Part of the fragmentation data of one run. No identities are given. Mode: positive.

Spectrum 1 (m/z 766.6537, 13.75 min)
104.106,110 / 236.147,123 / 297.086,148 / 407.334,152 /
473.366,102 / 490.354,112 / 500.395,266 / 501.396,148 /
502.411,140 / 595.417,105 / 762.606,165 / 763.656,185 /
764.640,250 / 766.658,999

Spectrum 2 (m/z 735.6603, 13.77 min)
116.073,97 / 236.147,216 / 378.300,112 / 380.316,258 /
381.320,138 / 394.333,230 / 395.329,71 / 439.391,84 /
453.399,82 / 502.404,83 / 569.774,69 / 732.732,72 /
733.642,108 / 735.661,999

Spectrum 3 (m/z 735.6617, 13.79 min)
116.070,83 / 236.149,109 / 265.247,105 / 366.307,82 /
378.298,127 / 380.315,483 / 381.317,212 / 394.328,206 /
474.373,96 / 496.366,79 / 733.460,84 / 733.539,139 /
733.646,124 / 735.658,999

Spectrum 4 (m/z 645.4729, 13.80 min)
177.112,73 / 393.283,46 / 417.251,47 / 561.406,69 /
642.319,69 / 643.352,50 / 643.442,89 / 643.561,83 /
645.471,999

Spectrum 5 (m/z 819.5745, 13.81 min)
146.122,27 / 234.149,29 / 509.323,32 / 537.304,73 /
538.306,43 / 548.414,22 / 643.520,24 / 643.552,61 /
815.073,24 / 815.604,34 / 816.552,34 / 816.600,31 /
817.609,32 / 819.579,999

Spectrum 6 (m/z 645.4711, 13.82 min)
144.094,76 / 191.107,92 / 391.250,93 / 424.403,55 /
626.535,101 / 642.353,117 / 642.513,101 / 642.561,88 /
643.447,140 / 643.562,59 / 645.472,999

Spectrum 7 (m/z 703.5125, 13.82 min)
146.118,68 / 236.148,177 / 366.311,93 / 454.356,92 /
472.367,376 / 479.263,126 / 591.387,267 / 592.379,93 /
699.573,112 / 700.581,273 / 701.490,66 / 701.533,61 /
701.573,116 / 703.512,999

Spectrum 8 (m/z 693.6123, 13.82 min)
116.067,156 / 144.101,154 / 236.149,702 / 380.314,376 /
442.354,151 / 454.351,166 / 458.344,244 / 459.359,169 /
460.364,565 / 472.367,704 / 474.378,484 / 475.378,190 /
691.462,326 / 693.618,999

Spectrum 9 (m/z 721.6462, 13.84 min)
116.069,53 / 265.253,20 / 336.323,31 / 352.285,34 /
378.300,22 / 380.316,360 / 381.318,105 / 398.325,22 /
439.390,72 / 440.394,19 / 472.358,23 / 719.472,26 /
719.624,24 / 721.645,999

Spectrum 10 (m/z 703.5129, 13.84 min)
144.101,35 / 236.151,48 / 366.298,27 / 454.353,43 /
472.360,102 / 479.262,82 / 480.258,36 / 591.384,306 /
592.387,99 / 699.568,92 / 700.577,105 / 701.558,51 /
701.597,30 / 703.511,999

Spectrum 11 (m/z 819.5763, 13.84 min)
335.240,23 / 537.251,24 / 537.299,61 / 538.253,26 /
550.421,26 / 791.595,34 / 815.548,24 / 815.602,30 /
815.824,21 / 816.543,32 / 816.603,60 / 817.550,27 /
817.593,27 / 819.576,999

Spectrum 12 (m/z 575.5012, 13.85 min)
559.448,43 / 573.387,71 / 573.436,41 / 575.502,999

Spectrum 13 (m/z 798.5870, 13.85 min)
118.123,56 / 124.127,57 / 574.358,87 / 686.461,176 /
687.459,117 / 688.463,106 / 781.652,60 / 794.538,50 /
794.634,74 / 795.570,76 / 795.653,122 / 796.573,113 /
796.645,214 / 798.584,999

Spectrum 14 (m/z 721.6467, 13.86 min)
116.069,36 / 135.122,23 / 236.151,22 / 265.252,46 /
336.323,27 / 352.283,47 / 353.292,30 / 380.315,470 /
381.321,104 / 382.322,26 / 398.328,24 / 439.384,98 /
719.621,41 / 721.645,999

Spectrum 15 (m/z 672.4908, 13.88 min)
144.097,183 / 146.118,134 / 236.148,110 / 283.260,120 /
417.273,241 / 443.271,328 / 444.286,107 / 446.340,120 /
447.354,115 / 452.427,118 / 460.366,142 / 669.605,123 /
670.557,454 / 672.489,999

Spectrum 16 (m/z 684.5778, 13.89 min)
181.050,138 / 207.063,181 / 236.150,128 / 253.073,162 /
271.082,131 / 338.265,107 / 439.262,110 / 460.365,251 /
472.365,140 / 681.529,999 / 681.620,244 / 682.545,580 /
682.613,150 / 684.573,602

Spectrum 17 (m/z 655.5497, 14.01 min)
311.304,48 / 653.434,30 / 655.556,999

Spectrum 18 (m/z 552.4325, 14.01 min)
119.086,133 / 145.099,127 / 149.097,86 / 187.153,94 /
189.164,152 / 215.143,84 / 217.157,86 / 271.205,94 /
283.207,89 / 298.347,140 / 459.364,99 / 460.376,148 /
550.630,999 / 552.438,304

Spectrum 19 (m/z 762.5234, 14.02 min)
100.077,130 / 406.338,140 / 439.208,180 / 465.408,116 /
495.270,676 / 496.270,280 / 551.333,546 / 552.337,152 /
607.396,183 / 608.393,181 / 663.457,999 / 664.464,478 /
665.467,198 / 760.609,189

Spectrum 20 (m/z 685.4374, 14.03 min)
460.367,14 / 685.438,999

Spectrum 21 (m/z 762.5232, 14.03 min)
100.075,71 / 439.201,198 / 495.268,561 / 496.270,215 /
497.272,71 / 551.331,443 / 552.332,173 / 607.391,113 /
608.396,130 / 663.455,999 / 664.458,364 / 665.457,98 /
725.376,164 / 760.607,91

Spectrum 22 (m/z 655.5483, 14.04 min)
653.532,31 / 655.549,999

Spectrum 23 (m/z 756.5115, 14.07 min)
94.065,999 / 98.070,111 / 236.152,145 / 406.333,133 /
474.384,227 / 490.379,176 / 495.267,111 / 522.384,114 /
551.330,129 / 663.452,178 / 752.639,199 / 753.650,215 /
754.630,436 / 756.512,188

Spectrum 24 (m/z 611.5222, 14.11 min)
122.095,83 / 146.116,119 / 608.511,68 / 609.420,58 /
609.508,118 / 611.524,999

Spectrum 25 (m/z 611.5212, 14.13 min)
429.312,88 / 608.375,74 / 608.532,54 / 609.379,72 /
611.524,999

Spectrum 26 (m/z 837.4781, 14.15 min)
172.111,131 / 175.123,145 / 281.048,72 / 288.996,65 /
356.071,65 / 567.297,254 / 568.306,74 / 581.230,112 /
583.249,219 / 585.249,89 / 833.597,228 / 834.595,157 /
835.605,97 / 837.478,999

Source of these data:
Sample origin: Cyanobacteria
MS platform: maXis
Preparation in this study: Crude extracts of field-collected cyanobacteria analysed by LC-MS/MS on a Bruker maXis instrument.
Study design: A crude extract library of field-collected marine cyanobacteria from Panama and the Red Sea, profiled by LC-MS/MS for natural product discovery. Each run is a different field collection, with no designed comparison between groups.
This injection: method: maXis LC-MS/MS; material: field-collected marine cyanobacteria crude extract
Dataset: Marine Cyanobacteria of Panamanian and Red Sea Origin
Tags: cyanobacteria
